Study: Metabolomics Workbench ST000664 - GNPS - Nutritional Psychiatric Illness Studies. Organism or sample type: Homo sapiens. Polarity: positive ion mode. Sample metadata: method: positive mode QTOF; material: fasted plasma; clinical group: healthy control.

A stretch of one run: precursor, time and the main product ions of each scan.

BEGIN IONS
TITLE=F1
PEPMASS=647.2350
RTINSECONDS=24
136.9389 244
138.9373 276
218.9440 303
220.9428 231
284.9751 304
300.9492 447
302.9452 496
316.9236 227
318.9154 348
384.9428 188
464.9588 248
466.9554 579
482.9284 426
546.9557 198
548.9476 538
564.9253 354
629.2159 422
647.2355 999
END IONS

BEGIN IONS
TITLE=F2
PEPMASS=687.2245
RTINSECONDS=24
112.8967 27
136.9433 34
218.9407 30
276.9007 38
300.9494 31
316.9175 33
332.8998 37
339.0761 73
392.9102 30
465.1299 72
483.1316 166
490.8251 34
522.8973 33
522.9164 53
610.1744 31
627.2164 54
669.2042 76
687.2271 999
END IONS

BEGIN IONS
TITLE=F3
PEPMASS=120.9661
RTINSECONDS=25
61.0414 139
61.0664 107
61.0727 21
120.9691 999
END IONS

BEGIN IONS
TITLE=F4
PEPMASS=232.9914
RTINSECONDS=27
55.0597 11
69.0464 82
150.9717 19
150.9791 134
151.1258 104
232.9945 999
END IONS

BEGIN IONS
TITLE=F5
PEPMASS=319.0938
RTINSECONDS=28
94.9305 64
122.9269 13
136.9412 241
138.9384 392
160.9021 41
176.8790 28
176.9347 17
218.9450 67
220.8982 32
220.9427 166
234.9146 8
236.9156 79
236.9485 34
255.1144 11
259.0632 11
274.9148 83
301.2132 15
319.0950 999
END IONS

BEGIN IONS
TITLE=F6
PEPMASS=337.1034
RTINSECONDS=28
94.9287 23
136.9441 41
138.9393 75
140.9354 35
172.9084 54
176.8772 100
178.8708 84
194.8854 57
194.9150 33
236.9139 36
238.9150 68
239.0775 27
254.9228 37
254.9764 312
279.0915 57
279.1098 44
319.0306 31
337.1020 999
END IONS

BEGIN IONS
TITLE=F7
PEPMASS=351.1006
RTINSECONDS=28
94.9279 13
104.9931 17
112.8939 7
136.9371 23
160.0738 16
178.8696 43
186.9856 18
187.0001 27
252.9164 67
269.0028 135
269.1091 43
291.0698 11
291.2095 11
305.2424 11
351.1041 999
END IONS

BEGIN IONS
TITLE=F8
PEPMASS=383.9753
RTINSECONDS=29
104.1196 6
117.0882 12
120.9621 12
136.9448 22
137.9425 15
203.9754 16
293.9803 95
337.9448 5
337.9731 108
339.9806 42
346.0238 11
367.2787 114
383.9786 999
END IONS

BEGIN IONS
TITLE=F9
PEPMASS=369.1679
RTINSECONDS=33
59.0639 45
105.0697 466
194.9277 27
279.0063 33
308.9845 103
316.2434 35
333.2430 142
351.2242 36
369.1662 999
END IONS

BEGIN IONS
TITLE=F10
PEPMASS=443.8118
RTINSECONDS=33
59.0558 61
355.0952 374
383.9731 999
399.1725 554
400.1649 317
400.1802 79
426.3120 328
427.3194 246
END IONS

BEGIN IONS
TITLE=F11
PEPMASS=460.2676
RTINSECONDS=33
74.0949 50
74.1013 86
105.0742 73
107.0883 33
119.0841 224
135.0807 124
347.1141 29
357.1834 60
387.1718 62
389.2875 62
407.2819 32
415.2053 328
421.9449 16
443.3246 33
460.2713 999
END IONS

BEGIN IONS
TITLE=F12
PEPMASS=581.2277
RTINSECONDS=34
116.9681 99
194.1275 30
195.0354 999
195.1538 25
253.0968 48
295.1049 73
297.1336 22
463.2061 52
522.2261 38
537.2496 63
581.2347 652
END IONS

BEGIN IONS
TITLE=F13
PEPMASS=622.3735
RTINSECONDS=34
105.0684 33
219.1738 999
267.1239 23
387.1791 155
398.2536 28
404.2103 64
409.1636 36
414.2182 50
428.1542 21
622.3739 975
END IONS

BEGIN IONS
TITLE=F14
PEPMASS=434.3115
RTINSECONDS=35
59.0627 144
107.0858 25
119.0860 296
120.0896 186
121.0930 45
135.0802 117
136.0839 81
137.0869 33
282.1385 31
283.1450 49
376.2597 24
399.2087 17
416.2123 23
417.2169 832
434.3118 999
END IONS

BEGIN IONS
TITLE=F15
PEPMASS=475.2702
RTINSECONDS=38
59.0627 234
60.0659 34
100.1120 14
119.0833 6
256.9602 5
302.1867 7
376.2580 123
473.7482 5
475.2688 999
END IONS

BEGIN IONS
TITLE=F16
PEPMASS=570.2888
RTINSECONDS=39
116.9677 95
134.9782 39
152.9850 33
156.1096 85
156.1404 45
177.1162 25
195.0359 982
371.2282 66
453.1678 24
499.3644 43
517.3524 26
517.3925 44
535.3891 66
553.4055 59
553.4311 45
570.2863 999
END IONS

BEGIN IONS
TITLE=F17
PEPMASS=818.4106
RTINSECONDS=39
119.0843 117
135.0803 33
281.1383 69
387.1787 269
404.2037 118
415.2100 999
432.2360 483
818.4091 199
END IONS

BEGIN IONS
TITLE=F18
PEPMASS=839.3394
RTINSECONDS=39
425.1331 279
453.1653 999
839.3339 116
END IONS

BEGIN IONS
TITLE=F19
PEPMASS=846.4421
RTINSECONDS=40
119.0857 123
135.0803 39
281.1381 87
397.1974 25
415.2098 999
432.2364 409
846.4384 165
END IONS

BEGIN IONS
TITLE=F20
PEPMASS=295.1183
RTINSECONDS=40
105.0676 32
114.9517 51
116.9682 446
133.0647 618
134.9787 46
145.0495 76
151.1516 146
195.0351 912
199.0294 134
201.0426 90
204.1149 68
217.0377 47
231.2135 48
235.0990 97
237.0836 999
277.1077 198
277.1900 53
277.2115 273
END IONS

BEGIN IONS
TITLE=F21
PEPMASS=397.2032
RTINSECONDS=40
101.0618 22
119.0848 993
120.0806 42
133.0622 26
133.0993 30
146.0963 25
149.0208 27
157.0961 29
163.1238 23
171.1123 27
176.1322 36
256.9593 29
277.1102 76
338.1062 39
344.2716 62
362.2841 49
380.2065 48
397.2010 999
END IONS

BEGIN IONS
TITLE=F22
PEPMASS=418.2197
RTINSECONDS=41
91.0522 43
93.0612 21
119.0501 32
119.0855 698
120.0884 599
121.0728 22
121.0918 166
122.0937 38
135.0807 58
136.0832 49
265.1013 33
297.1224 21
298.1194 30
383.2097 29
383.2327 50
401.1959 34
403.1910 54
418.2192 999
END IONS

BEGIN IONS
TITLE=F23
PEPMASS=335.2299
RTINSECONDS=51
59.0632 999
256.9658 68
335.2312 639
END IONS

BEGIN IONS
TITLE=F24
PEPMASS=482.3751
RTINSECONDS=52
177.1142 44
189.1693 37
279.2272 45
283.1767 250
317.2433 67
369.3200 49
383.3322 46
387.3274 135
393.3149 40
401.3389 358
405.3419 47
411.3231 281
419.3513 110
422.2155 43
429.3349 776
447.3465 999
465.3560 785
482.3699 188
END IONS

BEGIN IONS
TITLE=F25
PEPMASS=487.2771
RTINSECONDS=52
59.0634 236
73.0778 17
100.1129 6
146.8730 9
195.0503 7
232.9774 13
280.2337 9
311.1978 12
427.0122 114
427.2040 7
429.2455 18
434.3411 11
443.3065 15
451.3556 30
469.3298 13
470.3362 11
485.7414 8
487.2777 999
END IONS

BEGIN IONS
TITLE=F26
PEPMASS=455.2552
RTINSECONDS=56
59.0631 279
149.0239 13
239.1514 19
240.1486 15
252.2054 20
254.9544 12
290.8953 12
335.0560 23
335.1888 33
360.2848 12
395.2160 11
402.3131 39
420.3195 63
437.3415 26
438.3166 12
438.3368 15
438.3585 19
455.2545 999
END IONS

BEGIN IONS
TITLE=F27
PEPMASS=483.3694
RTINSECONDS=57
279.2343 85
280.2383 79
283.1752 156
284.1760 103
305.2488 56
332.2711 60
384.3348 57
388.3290 124
402.3449 177
406.3374 62
412.3305 416
420.3540 168
430.3369 941
447.3465 150
448.3500 999
465.3499 134
466.3575 842
483.3720 420
END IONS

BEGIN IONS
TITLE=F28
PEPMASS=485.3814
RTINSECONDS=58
59.0627 45
279.2357 47
354.3252 40
372.3327 51
386.3449 47
389.3415 34
390.3411 193
396.3371 60
403.3534 53
404.3575 454
413.3412 39
414.3436 535
431.3498 93
432.3546 999
449.3661 77
450.3643 655
467.3689 159
468.3740 707
END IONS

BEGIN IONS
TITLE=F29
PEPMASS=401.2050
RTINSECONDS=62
59.0632 999
119.0882 77
214.9514 30
240.2311 25
256.9648 22
267.1404 23
289.0684 65
296.9576 185
300.1752 70
301.1443 32
338.9622 26
340.9701 126
341.0943 51
344.1213 26
345.1217 39
356.1755 35
358.0024 35
383.3424 36
END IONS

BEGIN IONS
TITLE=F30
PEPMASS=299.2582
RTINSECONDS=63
57.0750 73
59.0630 86
81.0725 65
96.9517 47
123.1223 53
130.9380 713
147.1138 97
151.1468 79
153.0152 59
186.9993 999
217.0215 616
238.9964 474
243.0637 200
253.2554 102
257.9669 103
263.2354 78
281.0573 134
281.2460 887
END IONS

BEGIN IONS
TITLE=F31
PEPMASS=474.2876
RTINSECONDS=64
59.0628 500
111.0492 63
119.0845 349
133.1004 110
159.1107 67
161.1350 518
261.1171 192
263.1330 196
281.1330 67
323.2602 48
377.3283 65
403.3488 53
411.3474 94
421.2966 55
439.2456 301
457.2577 999
457.3192 114
472.7708 58
END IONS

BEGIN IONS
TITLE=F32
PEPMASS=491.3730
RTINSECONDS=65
59.0630 127
195.0424 41
341.2479 22
343.2617 33
371.2131 53
377.2625 23
387.2513 64
387.2624 29
403.3529 84
403.3659 32
413.3390 158
427.3709 49
431.2457 37
432.2162 168
437.3459 85
455.3550 129
473.3593 370
491.3690 999
END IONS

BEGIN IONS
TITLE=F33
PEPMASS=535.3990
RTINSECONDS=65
217.1919 25
252.1964 27
256.9524 23
289.2195 29
341.2356 31
363.1694 32
373.2722 25
401.2965 34
414.9515 146
463.3314 27
464.3542 37
475.3137 46
499.3819 47
500.3872 93
517.3381 39
517.3849 353
518.3934 77
535.3965 999
END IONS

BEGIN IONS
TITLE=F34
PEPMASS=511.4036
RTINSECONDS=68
59.0627 118
275.2770 363
317.2476 161
332.2567 157
344.2645 119
390.9673 614
408.9770 199
430.3773 155
439.3470 160
440.3608 406
451.2198 169
457.3635 257
458.3702 625
475.3769 296
476.3815 978
493.3876 434
494.3874 763
511.4075 999
END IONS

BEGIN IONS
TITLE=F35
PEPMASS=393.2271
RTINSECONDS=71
59.0630 52
113.0593 24
135.1226 79
149.0236 233
266.2496 36
293.1930 39
333.2809 83
340.2829 63
340.2986 21
352.0267 85
357.2813 43
358.2965 243
358.3160 43
375.2883 88
376.2578 999
END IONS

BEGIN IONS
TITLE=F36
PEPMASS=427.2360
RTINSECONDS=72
59.0633 343
391.3178 78
427.2308 999
END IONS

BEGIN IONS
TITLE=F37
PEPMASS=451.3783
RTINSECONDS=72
59.0628 120
125.1054 78
195.0394 147
199.1479 124
263.2557 85
279.2285 117
291.2285 120
371.3193 203
374.3169 204
390.9662 104
391.3567 999
398.3154 105
415.3204 232
415.3591 787
433.3623 952
434.2344 110
434.3338 146
451.3828 168
END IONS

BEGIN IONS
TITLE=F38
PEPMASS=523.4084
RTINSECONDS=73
59.0618 246
59.0681 96
184.0725 395
186.0711 511
335.2354 228
505.4079 187
506.3935 281
523.4069 999
END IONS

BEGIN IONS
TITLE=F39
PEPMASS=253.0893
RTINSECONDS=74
59.0628 340
114.9555 20
116.9674 595
134.9774 60
152.9864 25
195.0362 999
253.0875 73
END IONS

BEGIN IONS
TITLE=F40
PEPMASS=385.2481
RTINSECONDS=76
59.0618 999
119.0833 183
141.1263 99
368.3030 562
385.2520 815
END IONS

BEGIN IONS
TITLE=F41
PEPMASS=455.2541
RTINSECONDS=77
59.0633 899
279.2394 23
281.2453 23
319.2604 20
395.3606 44
401.3428 109
419.3470 66
437.3136 39
455.2495 999
END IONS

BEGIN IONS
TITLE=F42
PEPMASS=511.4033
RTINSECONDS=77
59.0642 181
275.2679 106
301.2935 74
390.9648 760
412.3671 87
430.3658 89
430.3921 177
431.3413 177
433.3633 400
440.3502 269
447.3627 181
458.3656 892
475.3843 140
476.3738 350
476.3872 999
493.3900 190
494.3652 143
494.3936 499
END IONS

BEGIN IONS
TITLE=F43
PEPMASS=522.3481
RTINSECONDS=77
86.0971 17
104.1050 9
125.0006 42
184.0728 348
185.0770 149
186.0772 107
195.0320 18
459.3830 19
504.3138 22
504.3344 48
504.3534 10
522.3431 999
END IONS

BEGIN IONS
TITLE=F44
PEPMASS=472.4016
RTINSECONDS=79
100.1131 245
281.2441 96
293.2381 56
307.2585 63
319.2658 112
338.2021 122
349.3406 77
367.3564 152
373.3481 105
377.3325 147
377.3434 82
391.3584 579
395.3529 741
401.3402 624
419.3496 615
437.3634 278
455.3739 999
472.3961 512
END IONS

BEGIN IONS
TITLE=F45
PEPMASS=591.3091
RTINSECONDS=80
59.0629 40
89.0609 40
133.0863 59
177.1093 31
195.0353 228
247.2056 56
248.2095 36
291.2289 62
292.2326 59
397.2876 79
531.2364 40
531.3278 47
532.2453 181
533.3398 48
533.4001 36
574.2329 70
574.4045 429
591.3104 999
END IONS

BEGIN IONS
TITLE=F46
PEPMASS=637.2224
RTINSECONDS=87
59.0629 126
89.0615 7
133.0860 5
134.0872 5
193.1206 5
247.2075 6
249.2191 7
275.2263 5
292.2348 19
293.2410 14
494.2846 19
520.3309 12
559.3594 16
577.3769 54
619.4128 8
620.4282 96
620.4883 6
637.2171 999
END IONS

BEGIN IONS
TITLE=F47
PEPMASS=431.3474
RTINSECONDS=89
59.0627 717
116.9677 34
195.0355 127
237.0820 158
251.1849 24
267.1564 15
273.1777 21
311.2017 16
413.3300 18
431.3485 999
END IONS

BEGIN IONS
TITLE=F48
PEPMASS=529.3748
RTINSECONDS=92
59.0646 193
89.0664 68
154.1335 60
217.0226 79
237.0841 74
247.2041 57
280.2343 140
291.2301 82
297.2357 83
335.1246 110
335.2152 252
357.3123 68
388.2882 284
388.3073 118
403.2283 193
494.3687 80
511.3125 217
529.3732 999
END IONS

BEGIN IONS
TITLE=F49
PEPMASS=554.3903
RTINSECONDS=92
124.9966 22
184.0732 599
241.1789 21
313.2734 26
478.3150 28
483.3838 51
496.3366 999
501.3880 65
519.4016 129
537.4115 132
554.3889 257
END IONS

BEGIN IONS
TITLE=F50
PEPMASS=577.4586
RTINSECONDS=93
59.0619 253
195.0382 248
456.1962 72
478.2056 108
480.3963 63
514.3777 75
517.2097 47
517.2546 44
517.3524 300
519.3077 78
535.3613 64
541.3722 115
559.3623 181
559.4103 81
559.4799 72
560.3755 49
560.4065 65
577.4573 999
END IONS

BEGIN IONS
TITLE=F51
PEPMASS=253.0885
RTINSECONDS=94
59.0626 369
88.9372 26
114.9519 26
116.9684 580
134.9790 54
152.9895 29
195.0360 999
253.0900 109
END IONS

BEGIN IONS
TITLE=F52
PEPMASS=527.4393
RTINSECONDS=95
59.0625 201
89.0596 6
327.1994 39
328.2066 53
416.0505 17
491.3098 11
492.3702 14
510.4050 14
510.4258 9
527.4443 999
END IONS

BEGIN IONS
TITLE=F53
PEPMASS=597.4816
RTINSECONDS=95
59.0628 96
104.1105 12
185.0808 33
240.0977 44
285.0182 14
479.2477 18
524.1223 92
534.2795 9
535.2686 28
535.2966 82
537.2899 65
537.3815 84
543.4727 9
579.3381 68
579.4883 29
580.1530 29
580.1707 102
597.4802 999
END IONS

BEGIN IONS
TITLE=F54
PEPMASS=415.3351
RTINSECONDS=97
71.0865 32
89.0599 46
119.0870 59
121.0643 121
122.0680 76
133.0858 56
134.0876 22
165.0910 78
166.0929 65
177.1121 25
209.1165 32
210.1182 39
248.2068 23
271.1542 371
272.1576 607
292.2345 33
397.2961 45
398.2978 999
END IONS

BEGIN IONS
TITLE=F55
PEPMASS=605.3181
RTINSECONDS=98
59.0635 77
104.1063 51
133.0837 39
184.0749 89
217.0196 197
305.2445 36
411.0433 180
529.3544 88
546.3517 138
547.3569 999
588.4194 243
605.3177 752
END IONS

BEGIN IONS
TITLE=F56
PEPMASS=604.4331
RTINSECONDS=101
104.1053 18
133.0862 36
165.0906 14
177.1137 24
184.0741 75
261.2231 36
305.2466 79
309.2045 15
349.2767 16
447.2609 43
519.3279 33
528.3239 13
528.3494 43
546.3553 555
587.4145 206
587.4442 28
604.4407 999
END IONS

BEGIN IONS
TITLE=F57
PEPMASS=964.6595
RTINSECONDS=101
459.2453 79
496.3404 114
518.3212 999
964.6615 150
END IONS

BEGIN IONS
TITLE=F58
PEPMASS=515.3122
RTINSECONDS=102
104.1075 84
162.9469 20
184.0726 14
236.9841 8
240.1004 10
313.2743 24
316.9519 16
329.2068 13
359.1817 8
419.1902 12
419.2515 11
431.1870 31
475.2110 14
478.2603 36
478.3287 118
485.7758 40
513.6723 18
515.3123 999
END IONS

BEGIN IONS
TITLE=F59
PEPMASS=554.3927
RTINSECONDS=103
104.1078 42
184.0736 155
478.3274 84
496.3390 999
554.3925 102
END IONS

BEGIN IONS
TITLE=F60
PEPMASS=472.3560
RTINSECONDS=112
89.0589 25
121.0640 105
133.0868 60
165.0890 80
177.1108 24
195.0365 44
209.1176 70
227.1252 49
261.2202 45
271.1542 32
305.2471 107
315.1785 417
391.3498 23
401.3426 34
419.3516 87
437.3583 46
455.3362 867
472.3629 999
END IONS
